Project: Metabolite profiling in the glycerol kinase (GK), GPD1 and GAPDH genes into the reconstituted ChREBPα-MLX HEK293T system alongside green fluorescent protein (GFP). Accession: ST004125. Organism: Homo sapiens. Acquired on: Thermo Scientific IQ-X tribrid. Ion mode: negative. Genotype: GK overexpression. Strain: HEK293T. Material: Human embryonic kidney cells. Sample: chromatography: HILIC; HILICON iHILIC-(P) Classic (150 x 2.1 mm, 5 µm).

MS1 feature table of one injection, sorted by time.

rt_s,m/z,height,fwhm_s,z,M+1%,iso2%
340,287.125,6.2e4,9,-,-,-
340,447.209,3.2e4,12,-,-,-
340,671.326,2.9e4,9,1,31,-
340,143.046,2.4e4,12,-,-,-
340,343.162,1.7e4,15,-,-,-
340,301.140,1.3e4,8,-,-,-
342,269.054,1.7e5,9,1,11,32
342,283.105,4.6e4,9,-,-,-
342,221.093,4.4e4,9,-,-,-
342,275.104,2.6e4,9,-,-,-
343,278.124,2.0e5,12,1,12,-
343,188.093,8.5e4,15,1,10,-
343,283.068,6.6e4,11,1,9,-
343,244.094,6.4e4,9,-,-,-
343,158.082,5.4e4,14,-,-,-
343,314.101,2.9e4,12,-,-,-
343,137.036,2.1e4,21,-,-,-
343,319.045,2.0e4,9,-,-,-
346,363.141,1.5e4,9,-,-,-
346,72.943,1.4e4,20,-,-,-
346,89.970,1.4e4,17,-,-,-
346,87.973,1.4e4,18,-,-,-
348,237.024,1.5e5,14,-,-,-
348,109.041,2.5e4,11,-,-,-
348,219.014,2.2e4,12,-,-,-
348,493.066,1.7e4,12,1,35,-
348,193.017,1.7e4,15,-,-,-
350,151.061,1.5e5,11,1,5,-
350,415.089,4.5e4,14,-,-,-
350,236.028,3.9e4,14,-,-,-
350,256.038,2.6e4,15,-,-,-
350,315.100,2.3e4,9,-,-,-
350,444.121,1.4e4,8,-,-,-
350,189.040,1.4e4,11,-,-,-
351,70.946,1.8e4,18,-,-,-
353,311.115,1.9e5,11,1,11,-
353,254.038,1.7e5,15,-,-,-
353,257.031,2.3e4,12,-,-,-
353,140.976,2.3e4,17,-,-,-
353,142.973,2.1e4,17,-,-,-
353,257.039,1.4e4,12,-,-,-
354,152.048,5.8e4,6,-,-,-
354,177.057,5.6e4,9,-,-,-
354,310.119,4.9e4,11,-,-,-
354,256.035,2.8e4,15,-,-,-
354,414.093,2.7e4,12,-,-,-
354,202.119,2.2e4,12,-,-,-
354,213.034,1.9e4,12,-,-,-
354,176.061,1.5e4,8,-,-,-
354,260.078,1.4e4,9,-,-,-
356,333.012,2.1e5,15,1,14,5
356,171.066,1.0e5,8,-,-,-
356,432.162,8.1e4,8,1,17,-
356,352.088,7.5e4,8,1,11,-
356,332.016,5.9e4,14,-,-,-
356,171.041,4.8e4,8,-,-,-
356,295.097,2.5e4,9,-,-,-
356,127.076,2.1e4,9,-,-,-
356,265.015,2.1e4,8,-,-,-
356,228.994,1.9e4,9,-,-,-
356,410.989,1.6e4,14,-,-,-
356,351.091,1.5e4,8,-,-,-
356,456.062,1.3e4,12,-,-,-
357,292.104,1.9e5,8,1,11,-
357,228.010,1.6e5,9,1,5,33
357,226.083,1.4e5,6,1,10,-
357,165.019,7.0e4,8,-,-,-
357,185.022,5.8e4,11,-,-,-
357,276.091,3.8e4,11,-,-,-
357,276.126,2.9e4,6,-,-,-
357,162.023,2.4e4,11,-,-,-
357,252.087,2.3e4,8,-,-,-
357,214.049,2.3e4,15,-,-,-
357,388.172,2.1e4,9,-,-,-
357,340.998,2.0e4,9,-,-,-
357,255.109,2.0e4,12,-,-,-
357,364.151,2.0e4,8,-,-,-
357,193.033,1.7e4,11,-,-,-
357,215.092,1.6e4,25,-,-,-
357,261.055,1.5e4,12,-,-,-
359,286.912,1.7e5,35,-,-,-
359,296.007,1.2e5,11,-,-,-
359,373.984,8.7e4,8,1,14,-
359,275.070,8.2e4,8,-,-,-
359,312.908,6.1e4,11,-,-,-
359,268.901,5.0e4,11,-,-,-
359,404.167,4.5e4,15,1,19,-
359,252.000,4.0e4,8,-,-,-
359,259.059,3.2e4,14,-,-,-
359,295.011,2.8e4,11,-,-,-
359,372.988,2.3e4,8,-,-,-
359,270.898,2.0e4,12,-,-,-
359,263.055,1.7e4,6,-,-,-
359,242.043,1.5e4,8,-,-,-
359,203.103,1.5e4,11,-,-,-
359,338.147,1.4e4,6,-,-,-
359,200.019,1.4e4,9,-,-,-
359,364.889,1.4e4,32,-,-,-
359,347.091,1.3e4,8,-,-,-
359,333.076,1.3e4,6,-,-,-
